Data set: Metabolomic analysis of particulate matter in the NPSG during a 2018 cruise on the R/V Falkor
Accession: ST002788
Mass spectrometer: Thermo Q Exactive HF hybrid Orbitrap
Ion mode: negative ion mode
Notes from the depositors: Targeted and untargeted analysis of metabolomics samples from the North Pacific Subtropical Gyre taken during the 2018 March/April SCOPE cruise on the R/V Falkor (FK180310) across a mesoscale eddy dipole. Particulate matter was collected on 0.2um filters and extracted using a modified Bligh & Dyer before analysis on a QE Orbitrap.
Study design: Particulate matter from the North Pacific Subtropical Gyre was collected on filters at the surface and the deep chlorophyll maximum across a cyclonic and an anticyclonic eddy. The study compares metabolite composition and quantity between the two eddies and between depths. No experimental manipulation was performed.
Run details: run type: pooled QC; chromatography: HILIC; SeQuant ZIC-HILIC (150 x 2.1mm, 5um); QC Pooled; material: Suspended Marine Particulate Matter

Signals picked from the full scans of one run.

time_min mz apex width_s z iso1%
21.11 178.061 2.2e5 9 - -
21.11 150.030 2.0e5 34 - -
21.12 630.795 3.0e5 31 - -
21.12 166.061 2.7e5 8 - -
21.12 94.029 2.0e5 22 - -
21.12 108.006 1.4e5 8 - -
21.14 662.772 1.9e5 7 - -
21.14 61.008 1.7e5 4 - -
21.15 108.056 1.9e5 7 - -
21.15 76.987 1.5e5 21 - -
21.15 135.055 1.5e5 4 - -
21.17 304.902 5.0e5 39 - -
21.17 227.441 3.3e5 6 - -
21.17 238.913 2.2e5 6 - -
21.18 199.955 2.0e5 20 - -
21.18 403.888 1.6e5 9 - -
21.18 715.754 1.6e5 9 - -
21.18 205.073 1.5e5 9 - -
21.18 253.927 1.3e5 8 - -
21.20 353.896 3.2e5 38 - -
21.20 629.786 2.9e5 19 - -
21.20 352.863 2.6e5 37 - -
21.20 199.170 1.6e5 15 - -
21.21 602.803 5.5e5 11 - -
21.21 780.745 5.0e5 11 - -
21.21 314.918 3.1e5 46 - -
21.21 747.789 3.0e5 11 - -
21.21 60.957 2.6e5 20 - -
21.21 340.910 2.1e5 13 - -
21.21 379.890 1.7e5 7 - -
21.23 682.769 2.2e5 5 - -
21.23 121.029 1.6e5 11 - -
21.23 141.966 1.4e5 7 - -
21.24 315.902 2.7e5 28 - -
21.24 325.904 1.8e5 4 - -
21.25 470.839 3.3e5 20 - -
21.27 202.073 2.7e5 25 - -
21.27 363.895 1.6e5 13 - -
21.28 159.067 3.6e5 18 - -
21.28 376.907 3.3e5 30 - -
21.28 160.051 2.4e5 4 - -
21.28 273.925 2.3e5 35 - -
21.28 724.772 2.2e5 11 - -
21.28 152.046 2.2e5 10 - -
21.28 81.014 2.1e5 19 - -
21.28 114.985 2.0e5 8 - -
21.28 489.855 1.7e5 11 - -
21.30 381.880 5.4e5 26 - -
21.30 549.319 5.2e5 35 2 93
21.30 123.055 4.3e5 19 - -
21.30 251.421 3.4e5 20 - -
21.30 69.008 3.3e5 7 - -
21.30 527.330 2.9e5 21 - -
21.30 114.935 2.8e5 47 - -
21.30 257.931 2.7e5 24 - -
21.30 237.932 2.6e5 40 - -
21.31 82.040 5.7e5 12 - -
21.31 315.402 4.1e5 19 - -
21.31 227.441 3.2e5 13 - -
21.31 89.013 2.1e5 8 - -
21.33 309.951 5.6e5 32 - -
21.33 653.793 2.2e5 13 - -
21.36 704.105 4.0e5 5 - -
21.36 622.796 2.7e5 20 - -
21.36 239.930 2.5e5 7 - -
21.36 60.974 2.0e5 12 - -
21.36 61.009 1.7e5 6 - -
21.37 420.864 6.3e5 29 - -
21.37 516.333 5.6e5 31 - -
21.37 699.774 5.0e5 14 - -
21.37 443.853 4.0e5 27 - -
21.37 102.989 3.2e5 28 - -
21.37 529.831 2.9e5 26 - -
21.37 161.046 2.6e5 19 - -
21.37 124.971 2.6e5 37 - -
21.37 101.023 2.5e5 22 - -
21.37 719.097 2.4e5 11 - -
21.37 723.458 2.4e5 8 - -
21.37 768.737 1.9e5 10 - -
21.37 139.050 1.7e5 13 - -
21.37 135.055 1.4e5 11 - -
21.39 792.744 4.0e5 13 - -
21.39 866.715 3.8e5 27 - -
21.39 683.775 3.7e5 10 - -
21.39 60.957 3.3e5 52 - -
21.39 144.056 2.3e5 16 - -
21.39 449.862 2.3e5 12 - -
21.40 203.986 4.3e5 30 - -
21.40 648.120 4.3e5 10 - -
21.40 833.731 3.8e5 14 - -
21.40 630.833 3.0e5 13 - -
21.40 71.982 2.9e5 26 - -
21.40 782.076 2.8e5 12 - -
21.40 527.831 2.3e5 6 - -
21.40 133.040 2.3e5 17 - -
21.40 745.436 2.3e5 8 - -
21.40 274.926 2.2e5 20 - -
21.40 178.062 1.3e5 12 - -
21.42 269.959 5.7e5 30 - -
21.42 739.761 4.8e5 12 - -
21.42 864.719 4.6e5 17 - -
21.42 204.970 4.2e5 37 - -
21.42 454.853 3.8e5 24 - -
21.42 609.789 3.7e5 26 - -
21.42 101.988 3.7e5 12 - -
21.42 576.803 3.5e5 33 - -
21.42 185.976 2.3e5 34 - -
21.42 432.370 2.2e5 9 - -
21.42 644.299 2.1e5 10 - -
21.42 134.972 1.6e5 7 - -
21.43 569.315 4.8e5 18 2 79
21.43 343.897 4.7e5 10 - -
21.43 711.431 4.2e5 15 - -
21.43 897.705 3.6e5 13 - -
21.43 661.454 3.4e5 15 - -
21.43 730.785 3.3e5 12 - -
21.43 369.386 3.1e5 8 - -
21.43 662.773 2.8e5 14 - -
21.43 258.910 2.6e5 5 - -
21.43 143.107 2.3e5 9 - -
21.43 225.968 2.0e5 27 - -
21.43 735.751 1.7e5 7 - -
21.45 769.771 6.3e5 7 - -
21.45 124.051 5.6e5 20 - -
21.45 747.790 5.0e5 12 - -
21.45 825.229 4.8e5 16 - -
21.45 761.251 4.7e5 12 - -
21.45 270.943 4.7e5 35 - -
21.45 171.960 3.9e5 32 - -
21.45 146.979 3.2e5 10 - -
21.45 754.417 3.2e5 7 - -
21.45 727.785 3.1e5 6 - -
21.45 146.071 3.1e5 10 - -
21.45 710.116 3.0e5 7 - -
21.45 482.872 2.7e5 27 - -
21.45 160.051 2.1e5 5 - -
21.45 96.056 2.0e5 9 - -
21.45 620.784 1.9e5 8 - -
21.45 127.050 1.5e5 6 - -
21.46 792.244 5.4e5 12 - -
21.46 780.760 5.1e5 7 - -
21.46 708.269 4.6e5 10 - -
21.46 760.090 3.4e5 5 - -
21.46 800.772 2.9e5 20 - -
21.46 100.039 2.3e5 11 - -
21.46 243.919 2.2e5 17 - -
21.46 886.724 2.1e5 10 - -
21.46 99.005 2.1e5 8 - -
21.46 408.884 2.0e5 12 - -
21.46 187.955 1.8e5 8 - -
21.48 165.973 6.0e5 12 - -
21.48 746.753 4.5e5 9 - -
21.48 822.754 4.4e5 7 - -
21.48 123.970 3.6e5 36 - -
21.48 310.936 3.6e5 29 - -
21.48 628.772 3.3e5 6 - -
21.48 112.985 3.1e5 38 - -
21.48 402.373 2.8e5 22 - -
21.48 218.950 1.3e5 7 - -
21.49 674.802 5.8e5 10 - -
21.49 508.836 5.5e5 5 - -
21.49 124.982 5.2e5 43 - -
21.49 838.058 4.9e5 11 - -
21.49 443.355 4.7e5 40 - -
21.49 593.809 4.3e5 5 - -
21.49 789.781 4.2e5 17 - -
21.49 736.798 4.0e5 14 - -
21.49 752.759 4.0e5 14 - -
21.49 811.763 3.6e5 10 - -
21.49 227.437 3.4e5 20 - -
21.49 724.773 3.3e5 9 - -
21.49 702.792 3.3e5 13 - -
21.49 855.725 3.2e5 13 - -
21.49 522.807 3.1e5 8 - -
21.49 622.319 2.7e5 8 - -
21.49 173.046 2.5e5 10 - -
21.49 878.210 2.3e5 7 - -
21.49 190.073 2.1e5 4 - -
21.49 719.431 2.0e5 11 - -
21.49 81.990 1.6e5 4 - -
21.49 166.061 1.6e5 11 - -
21.49 89.023 1.5e5 7 - -
21.51 124.001 6.1e5 38 - -
21.51 416.842 5.6e5 4 - -
21.51 463.351 5.6e5 37 2 84
21.51 183.983 5.4e5 8 - -
21.51 310.878 5.2e5 7 - -
21.51 523.821 5.0e5 11 - -
21.51 727.761 5.0e5 17 - -
21.51 556.807 4.7e5 31 - -
21.51 845.226 4.3e5 7 - -
21.51 860.047 3.9e5 4 - -
21.51 873.379 3.5e5 8 - -
21.57 109.003 2.6e5 4 - -
21.57 139.014 2.4e5 4 - -
